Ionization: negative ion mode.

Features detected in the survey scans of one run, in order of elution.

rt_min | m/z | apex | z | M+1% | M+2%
6.00 | 873.263 | 3.4e1 | - | - | -
6.00 | 496.098 | 3.3e1 | - | - | -
6.00 | 971.208 | 3.0e1 | - | - | -
6.00 | 1010.149 | 2.0e1 | - | - | -
6.00 | 956.216 | 2.0e1 | - | - | -
6.00 | 592.022 | 1.6e1 | - | - | -
6.00 | 598.029 | 1.2e1 | - | - | -
6.00 | 991.188 | 3.8e1 | - | - | -
6.00 | 100.936 | 1.7e1 | - | - | -
6.00 | 560.063 | 1.4e1 | - | - | -
6.00 | 1059.126 | 1.4e1 | - | - | -
6.00 | 482.101 | 1.3e1 | - | - | -
6.00 | 1483.252 | 9.6e0 | - | - | -
6.00 | 614.008 | 9.1e0 | - | - | -
6.00 | 594.036 | 6.1e0 | - | - | -
6.01 | 969.204 | 3.8e1 | - | - | -
6.01 | 1022.124 | 3.2e1 | - | - | -
6.01 | 481.116 | 2.8e1 | - | - | -
6.01 | 115.920 | 2.4e1 | - | - | -
6.01 | 1000.296 | 2.0e1 | - | - | -
6.01 | 574.259 | 1.6e1 | - | - | -
6.01 | 1042.099 | 6.1e0 | - | - | -
6.01 | 312.985 | 4.1e0 | - | - | -
6.02 | 428.102 | 3.4e1 | - | - | -
6.02 | 336.038 | 1.9e1 | - | - | -
6.02 | 480.513 | 1.2e1 | - | - | -
6.03 | 573.029 | 3.3e1 | - | - | -
6.03 | 993.164 | 2.0e1 | - | - | -
6.03 | 572.044 | 2.0e1 | - | - | -
6.03 | 976.219 | 1.8e1 | - | - | -
6.03 | 541.064 | 8.1e0 | - | - | -
6.04 | 152.895 | 2.0e1 | - | - | -
6.04 | 1023.128 | 1.7e1 | 1 | 88 | -
6.04 | 133.018 | 1.0e1 | - | - | -
6.05 | 430.124 | 3.9e1 | - | - | -
6.05 | 662.979 | 1.4e1 | - | - | -
6.05 | 342.112 | 8.1e0 | - | - | -
6.05 | 631.209 | 8.1e0 | - | - | -
6.06 | 430.116 | 3.4e1 | - | - | -
6.07 | 545.020 | 1.3e1 | - | - | -
